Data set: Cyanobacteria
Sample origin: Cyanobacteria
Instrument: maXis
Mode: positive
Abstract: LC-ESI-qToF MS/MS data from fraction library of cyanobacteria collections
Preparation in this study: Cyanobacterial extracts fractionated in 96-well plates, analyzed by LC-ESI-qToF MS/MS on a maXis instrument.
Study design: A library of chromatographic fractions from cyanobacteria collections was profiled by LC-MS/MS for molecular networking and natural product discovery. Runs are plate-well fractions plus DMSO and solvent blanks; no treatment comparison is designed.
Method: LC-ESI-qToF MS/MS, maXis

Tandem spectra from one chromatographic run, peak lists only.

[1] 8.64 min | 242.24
Major, over 50%: 242.25 | Moderate, 10 to 50%: 55.81	163.12 | Minor, up to 10%: 108.09	126.13	157.00	174.01	224.23	231.44

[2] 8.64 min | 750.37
Major, over 50%: 709.38	710.38 | Moderate, 10 to 50%: 711.38	712.38 | Minor, up to 10%: 301.20	437.18	498.80	681.04	693.35	694.36

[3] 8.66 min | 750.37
Major, over 50%: 709.38	710.38 | Moderate, 10 to 50%: 711.38	712.38	713.38 | Minor, up to 10%: 226.95	343.15	387.43	522.24	695.35

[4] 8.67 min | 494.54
Major, over 50%: 494.57 | Moderate, 10 to 50%: 140.15	242.29	289.93	424.90	439.26 | Minor, up to 10%: 117.09	158.97	270.93	362.76

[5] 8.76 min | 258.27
Major, over 50%: 258.28 | Minor, up to 10%: 88.00	93.07	107.10	115.08	123.83	131.10	135.10	156.00	240.27

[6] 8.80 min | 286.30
Major, over 50%: 284.30	286.31 | Minor, up to 10%: 94.71	95.09	102.09	220.94	224.42	245.16	254.57	284.24

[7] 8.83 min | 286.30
Major, over 50%: 284.29	286.31 | Minor, up to 10%: 58.30	68.00	97.50	168.77	220.93	221.18	284.13	284.37

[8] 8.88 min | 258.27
Major, over 50%: 258.28 | Moderate, 10 to 50%: 256.26 | Minor, up to 10%: 151.91	170.61	188.98	214.10	226.04	239.12	256.07	256.30

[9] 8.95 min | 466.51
Major, over 50%: 466.53 | Minor, up to 10%: 181.01	245.86	246.75	262.94	314.86	376.64	399.16	408.80	466.82

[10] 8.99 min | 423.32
Major, over 50%: 423.34 | Moderate, 10 to 50%: 256.23	288.92 | Minor, up to 10%: 161.13	172.36	220.94	295.20	336.23	382.20	411.33

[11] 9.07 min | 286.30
Major, over 50%: 286.31 | Moderate, 10 to 50%: 284.29 | Minor, up to 10%: 59.68	142.09	142.98	188.18	210.90	232.65	240.23	286.27

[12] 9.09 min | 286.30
Major, over 50%: 286.31 | Moderate, 10 to 50%: 220.93 | Minor, up to 10%: 56.39	102.09	187.90	193.25	225.15	243.92	261.53	284.29

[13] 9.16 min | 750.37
Major, over 50%: 709.38 | Moderate, 10 to 50%: 710.38	711.38	712.38 | Minor, up to 10%: 693.35	694.35	713.38

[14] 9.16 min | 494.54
Major, over 50%: 494.56 | Moderate, 10 to 50%: 226.95 | Minor, up to 10%: 153.14	184.89	243.29	243.68	259.11	288.93	492.55	494.19

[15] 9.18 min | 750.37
Major, over 50%: 709.38 | Moderate, 10 to 50%: 710.38	711.38	712.38 | Minor, up to 10%: 226.95	693.35	713.38	750.41

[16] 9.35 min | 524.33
Major, over 50%: 522.59	524.36 | Minor, up to 10%: 235.13	244.03	278.20	321.87	456.86	497.50	524.44	524.61

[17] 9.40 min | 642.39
Major, over 50%: 642.42 | Moderate, 10 to 50%: 226.95	595.21	639.42	639.95	640.44	640.58 | Minor, up to 10%: 400.91	438.19	631.41

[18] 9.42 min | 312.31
Major, over 50%: 312.33 | Minor, up to 10%: 149.13	236.61	257.10	270.28	272.29	289.94	310.30	311.98	312.38

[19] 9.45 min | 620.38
Major, over 50%: 620.41 | Moderate, 10 to 50%: 158.96	220.93	226.95	486.87	618.44 | Minor, up to 10%: 283.29	336.26	358.76	617.94

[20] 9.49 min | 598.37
Major, over 50%: 598.40 | Moderate, 10 to 50%: 226.95	595.92 | Minor, up to 10%: 158.04	179.09	263.12	342.20	362.93	465.24	473.41

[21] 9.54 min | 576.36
Major, over 50%: 576.39 | Moderate, 10 to 50%: 226.95	442.87 | Minor, up to 10%: 362.93	444.87	507.14	562.49	573.39	573.90	574.40

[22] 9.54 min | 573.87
Major, over 50%: 166.09	320.18	420.24	424.47	528.00	559.71	565.38	566.40	570.34	571.23

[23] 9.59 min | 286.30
Major, over 50%: 286.31 | Minor, up to 10%: 95.06	174.00	181.67	220.93	242.90	265.61	266.19	284.29	284.33

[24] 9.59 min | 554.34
Major, over 50%: 554.37 | Moderate, 10 to 50%: 527.99 | Minor, up to 10%: 188.10	270.87	417.74	524.36	528.49	550.65	552.30	554.56

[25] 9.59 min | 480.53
Major, over 50%: 480.55 | Moderate, 10 to 50%: 288.91 | Minor, up to 10%: 231.61	239.15	379.81	383.27	427.19	429.33	478.28	480.32

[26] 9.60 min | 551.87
Major, over 50%: 132.99	173.17	264.94	303.15	336.76	347.89	413.21	539.51	548.83	551.90

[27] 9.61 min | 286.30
Major, over 50%: 286.31 | Moderate, 10 to 50%: 220.94 | Minor, up to 10%: 84.53	113.13	169.99	180.08	219.68	268.31	284.27	284.36

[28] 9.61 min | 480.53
Major, over 50%: 480.55 | Minor, up to 10%: 162.94	208.00	271.32	272.95	276.93	286.90	303.39	311.12	326.31

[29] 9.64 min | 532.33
Major, over 50%: 532.36 | Moderate, 10 to 50%: 173.07	226.95	398.90	483.20	497.33	529.31	529.40	532.66 | Minor, up to 10%: 135.00

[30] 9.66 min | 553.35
Major, over 50%: 553.38 | Moderate, 10 to 50%: 71.63	226.95	329.25	528.00	528.98	551.34	551.37	551.84	553.73

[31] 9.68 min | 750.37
Major, over 50%: 709.38	711.38 | Moderate, 10 to 50%: 710.38	712.38 | Minor, up to 10%: 693.35	695.34	713.39

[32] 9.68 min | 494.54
Major, over 50%: 494.56 | Minor, up to 10%: 158.97	226.95	268.01	288.92	291.93	362.93	414.62	452.38	492.55

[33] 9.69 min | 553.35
Major, over 50%: 553.38 | Moderate, 10 to 50%: 551.34 | Minor, up to 10%: 114.88	510.99	518.35	527.98	539.50	543.43	550.64	551.63

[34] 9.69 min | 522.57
Major, over 50%: 522.60 | Moderate, 10 to 50%: 188.10	498.51	507.51	519.33 | Minor, up to 10%: 238.90	268.64	270.32	480.74	518.83

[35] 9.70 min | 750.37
Major, over 50%: 709.38 | Moderate, 10 to 50%: 710.38	711.38	712.38 | Minor, up to 10%: 693.35	713.38

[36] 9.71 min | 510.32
Major, over 50%: 508.58	510.35 | Moderate, 10 to 50%: 507.57	508.55	510.56 | Minor, up to 10%: 272.20	276.66	373.20	507.31	507.86

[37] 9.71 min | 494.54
Major, over 50%: 494.57 | Minor, up to 10%: 63.92	107.97	226.95	356.92	454.86	474.64	481.18	492.54	493.01

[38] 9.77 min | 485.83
Major, over 50%: 156.89	188.10	199.09	221.14	227.12	284.15	336.27	353.06	477.82	482.80

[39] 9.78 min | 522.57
Major, over 50%: 522.59 | Minor, up to 10%: 135.11	247.93	251.02	272.99	315.20	387.25	389.03	453.99	489.34

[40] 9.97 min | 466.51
Major, over 50%: 466.53 | Moderate, 10 to 50%: 158.97	181.06	228.97	466.31	466.82 | Minor, up to 10%: 142.93	194.94	309.21	375.09

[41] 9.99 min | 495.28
Major, over 50%: 495.30 | Moderate, 10 to 50%: 495.57 | Minor, up to 10%: 158.97	180.57	226.95	270.36	362.93	492.55	493.37	495.24

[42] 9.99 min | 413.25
Major, over 50%: 413.27 | Moderate, 10 to 50%: 109.11	184.89	245.13	302.10 | Minor, up to 10%: 118.09	189.02	267.28	353.78	411.48

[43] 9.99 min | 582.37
Major, over 50%: 582.40 | Moderate, 10 to 50%: 362.92 | Minor, up to 10%: 174.95	181.25	243.18	252.88	398.87	443.90	544.36	579.93

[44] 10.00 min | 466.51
Major, over 50%: 466.54 | Moderate, 10 to 50%: 466.32 | Minor, up to 10%: 210.02	229.22	282.20	288.94	420.76	421.30	463.76	466.82

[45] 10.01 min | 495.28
Major, over 50%: 495.30 | Moderate, 10 to 50%: 495.57 | Minor, up to 10%: 226.95	242.29	270.31	358.16	362.93	436.94	492.54	495.17

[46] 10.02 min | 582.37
Major, over 50%: 582.40 | Moderate, 10 to 50%: 226.95 | Minor, up to 10%: 158.97	238.91	311.92	446.88	447.89	472.42	533.07	556.98

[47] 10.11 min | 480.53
Major, over 50%: 480.55 | Minor, up to 10%: 166.09	216.92	226.96	254.29	289.25	340.94	371.17	414.80	480.27

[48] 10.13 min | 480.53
Major, over 50%: 480.55 | Minor, up to 10%: 104.85	116.87	140.97	187.04	226.95	294.60	477.31	477.43	480.72

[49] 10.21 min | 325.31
Major, over 50%: 284.30 | Moderate, 10 to 50%: 285.30	286.31 | Minor, up to 10%: 74.58	75.54	111.11	214.21	217.89	323.17	325.22

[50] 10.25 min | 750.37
Major, over 50%: 709.38	710.38	711.38 | Moderate, 10 to 50%: 712.38 | Minor, up to 10%: 226.95	693.34	713.38	750.40

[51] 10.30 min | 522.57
Major, over 50%: 522.60 | Moderate, 10 to 50%: 184.89 | Minor, up to 10%: 133.08	202.87	270.30	318.88	341.26	364.79	388.86	520.58

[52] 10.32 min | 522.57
Major, over 50%: 522.60 | Minor, up to 10%: 216.11	270.32	320.86	393.82	451.38	465.22	510.00	520.58	522.67

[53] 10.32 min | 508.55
Major, over 50%: 508.58 | Moderate, 10 to 50%: 184.89	256.26	270.31	306.90	371.16	464.20	472.12	506.32	508.74

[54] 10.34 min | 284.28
Major, over 50%: 284.30 | Minor, up to 10%: 69.36	89.03	96.08	110.66	176.31	202.87	220.88	272.51	283.97

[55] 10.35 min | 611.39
Major, over 50%: 611.42 | Minor, up to 10%: 220.94	243.95	288.10	289.29	304.27	336.93	472.90	533.00	573.91

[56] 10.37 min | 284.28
Major, over 50%: 284.30 | Minor, up to 10%: 79.51	95.09	154.71	187.10	196.54	224.62	266.28	268.30	282.28

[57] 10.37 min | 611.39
Major, over 50%: 611.42 | Minor, up to 10%: 226.96	243.18	272.96	378.00	405.97	422.85	576.38	608.93	611.60

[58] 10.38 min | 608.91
Major, over 50%: 200.95	289.23	301.22	430.91	472.91	509.31	509.44	576.89	606.66	608.94

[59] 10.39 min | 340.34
Major, over 50%: 340.36 | Minor, up to 10%: 121.14	209.12	211.20	213.08	215.47	231.17	255.25	266.55	340.18

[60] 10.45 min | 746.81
Major, over 50%: 709.38 | Moderate, 10 to 50%: 710.38	711.38 | Minor, up to 10%: 226.95	474.93	494.56	693.34	746.84

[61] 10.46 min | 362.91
Major, over 50%: 158.96	226.95 | Moderate, 10 to 50%: 158.36	228.96	361.24	362.69	363.24 | Minor, up to 10%: 158.93	295.02	361.18

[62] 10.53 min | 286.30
Major, over 50%: 284.30	286.31 | Minor, up to 10%: 118.56	130.97	139.17	168.29	169.00	217.12	220.93	266.18

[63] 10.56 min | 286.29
Major, over 50%: 284.30	286.31 | Minor, up to 10%: 100.12	107.97	142.49	181.65	197.02	216.92	266.29	270.94

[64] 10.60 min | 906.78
Major, over 50%: 226.95 | Moderate, 10 to 50%: 294.94	362.93	430.91	494.57	498.90	566.89	634.87	702.87	771.91

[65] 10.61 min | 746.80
Major, over 50%: 709.38 | Moderate, 10 to 50%: 226.95	710.38	746.84 | Minor, up to 10%: 200.95	352.90	494.56	614.96	693.35	711.38

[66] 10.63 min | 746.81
Major, over 50%: 709.38 | Moderate, 10 to 50%: 226.95	710.38	746.85 | Minor, up to 10%: 158.97	200.95	494.56	653.30	710.46	711.38

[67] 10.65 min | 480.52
Major, over 50%: 480.55 | Minor, up to 10%: 184.88	228.96	242.28	254.28	276.96	279.15	301.07	385.18	480.68

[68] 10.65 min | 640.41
Major, over 50%: 640.44 | Minor, up to 10%: 93.71	226.95	283.27	362.93	438.20	591.60	637.67	637.99	638.46

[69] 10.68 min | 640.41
Major, over 50%: 640.44 | Minor, up to 10%: 173.16	254.90	283.26	430.90	504.86	507.14	636.89	638.67	640.59

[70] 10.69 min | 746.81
Major, over 50%: 709.38 | Moderate, 10 to 50%: 226.95	710.38	711.38 | Minor, up to 10%: 200.95	510.95	675.64	693.35	695.34	746.85

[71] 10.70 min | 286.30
Major, over 50%: 286.31 | Moderate, 10 to 50%: 221.12 | Minor, up to 10%: 87.20	97.96	186.09	235.89	243.88	251.20	262.89	284.30

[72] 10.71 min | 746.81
Major, over 50%: 709.38 | Moderate, 10 to 50%: 226.95	693.35	710.38	711.38	746.85 | Minor, up to 10%: 270.98	430.92	694.34	695.34

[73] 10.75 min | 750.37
Major, over 50%: 709.38	711.38 | Moderate, 10 to 50%: 226.95	710.38	712.38	747.85 | Minor, up to 10%: 693.35	695.35	746.86	750.41

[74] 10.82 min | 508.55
Major, over 50%: 508.58 | Moderate, 10 to 50%: 226.95	506.52	506.56 | Minor, up to 10%: 288.92	439.15	453.78	483.95	493.39	508.23

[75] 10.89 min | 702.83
Major, over 50%: 430.91 | Moderate, 10 to 50%: 158.96	226.95	362.93	498.90	566.89	699.49 | Minor, up to 10%: 430.97	431.92	702.86

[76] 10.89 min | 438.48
Major, over 50%: 438.50 | Moderate, 10 to 50%: 371.17 | Minor, up to 10%: 52.63	232.91	262.38	306.91	352.30	435.23	436.28	438.45

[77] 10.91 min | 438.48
Major, over 50%: 438.50 | Moderate, 10 to 50%: 371.16 | Minor, up to 10%: 203.68	289.58	357.15	372.96	433.44	438.24	438.27	438.78

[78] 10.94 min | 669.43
Major, over 50%: 669.46 | Moderate, 10 to 50%: 226.95	227.95	362.93	430.91	498.90	666.63 | Minor, up to 10%: 158.96	432.93	667.54

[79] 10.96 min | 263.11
Major, over 50%: 261.13	263.13 | Moderate, 10 to 50%: 263.17 | Minor, up to 10%: 117.74	141.30	151.08	190.08	197.98	243.89	245.10

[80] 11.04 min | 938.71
Major, over 50%: 226.95 | Moderate, 10 to 50%: 158.97	218.91	301.21	362.93	430.91	498.89	522.59	566.88	634.87

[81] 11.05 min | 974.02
Major, over 50%: 226.95	494.57 | Moderate, 10 to 50%: 158.96	362.92	430.91	495.57	496.57	498.91	634.88	702.86

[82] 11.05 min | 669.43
Major, over 50%: 669.47 | Moderate, 10 to 50%: 226.95 | Minor, up to 10%: 219.64	265.96	362.92	371.18	430.91	644.66	669.54	669.83

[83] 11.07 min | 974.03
Major, over 50%: 494.56 | Moderate, 10 to 50%: 226.95	362.93	430.91	495.57	496.57	566.89	838.84 | Minor, up to 10%: 294.93	635.87

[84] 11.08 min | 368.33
Major, over 50%: 282.32	368.35 | Moderate, 10 to 50%: 283.32	308.33	326.34	327.35	368.42 | Minor, up to 10%: 135.05	186.89	263.62

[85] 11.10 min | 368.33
Major, over 50%: 282.31	326.34	368.35 | Moderate, 10 to 50%: 308.33	327.34	368.42 | Minor, up to 10%: 150.13	252.88	328.36	329.37

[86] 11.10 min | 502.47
Major, over 50%: 502.50 | Moderate, 10 to 50%: 184.89	500.52 | Minor, up to 10%: 158.96	227.96	252.88	321.86	352.34	435.61	499.36

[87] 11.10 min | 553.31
Major, over 50%: 497.28 | Moderate, 10 to 50%: 441.21	498.28	499.28	550.62 | Minor, up to 10%: 385.16	442.22	551.58	551.62	553.38

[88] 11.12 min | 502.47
Major, over 50%: 502.50 | Moderate, 10 to 50%: 226.95 | Minor, up to 10%: 184.90	227.96	252.88	294.94	363.94	389.86	496.57	500.52

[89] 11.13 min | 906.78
Major, over 50%: 226.95 | Moderate, 10 to 50%: 158.96	216.92	362.93	430.92	498.90	566.89	634.87	702.86	770.85

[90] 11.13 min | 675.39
Major, over 50%: 675.42 | Moderate, 10 to 50%: 113.07	215.73	298.94	322.31	388.77	430.91	472.90	640.94	643.41

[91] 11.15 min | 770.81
Major, over 50%: 226.95 | Moderate, 10 to 50%: 158.96	362.92	430.91	498.90	566.89	634.87 | Minor, up to 10%: 74.76	420.88	770.86

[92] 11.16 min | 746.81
Major, over 50%: 709.38	710.38	746.85 | Moderate, 10 to 50%: 158.97	226.95	294.95	443.25	509.55	711.37	724.52

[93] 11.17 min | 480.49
Major, over 50%: 480.51 | Minor, up to 10%: 228.23	256.27	257.27	284.29	344.01	458.20	477.77	478.49	480.40

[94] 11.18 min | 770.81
Major, over 50%: 226.95 | Moderate, 10 to 50%: 158.96	362.93	430.92	498.91	566.89	634.87	636.87	702.86 | Minor, up to 10%: 635.88

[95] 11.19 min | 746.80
Major, over 50%: 709.38 | Moderate, 10 to 50%: 226.95	540.89	693.34	710.39	711.38	744.83	746.85 | Minor, up to 10%: 348.86	388.84

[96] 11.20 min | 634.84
Major, over 50%: 226.95	362.93	430.91 | Moderate, 10 to 50%: 158.96	298.32	431.91	498.90	632.12	633.12	634.47

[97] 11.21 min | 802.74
Major, over 50%: 226.95 | Moderate, 10 to 50%: 146.11	158.96	362.93	430.91	439.99	498.90	566.89	567.90	634.86

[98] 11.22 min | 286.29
Major, over 50%: 286.31 | Minor, up to 10%: 61.47	204.87	209.88	220.95	248.92	267.76	268.30	284.29

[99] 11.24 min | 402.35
Major, over 50%: 150.09	402.37 | Moderate, 10 to 50%: 108.16	151.10 | Minor, up to 10%: 105.07	124.09	132.98	134.09	252.88	284.26

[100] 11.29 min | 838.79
Major, over 50%: 226.95	566.89	702.86 | Moderate, 10 to 50%: 158.96	362.93	430.91	431.92	498.90	634.88	703.86
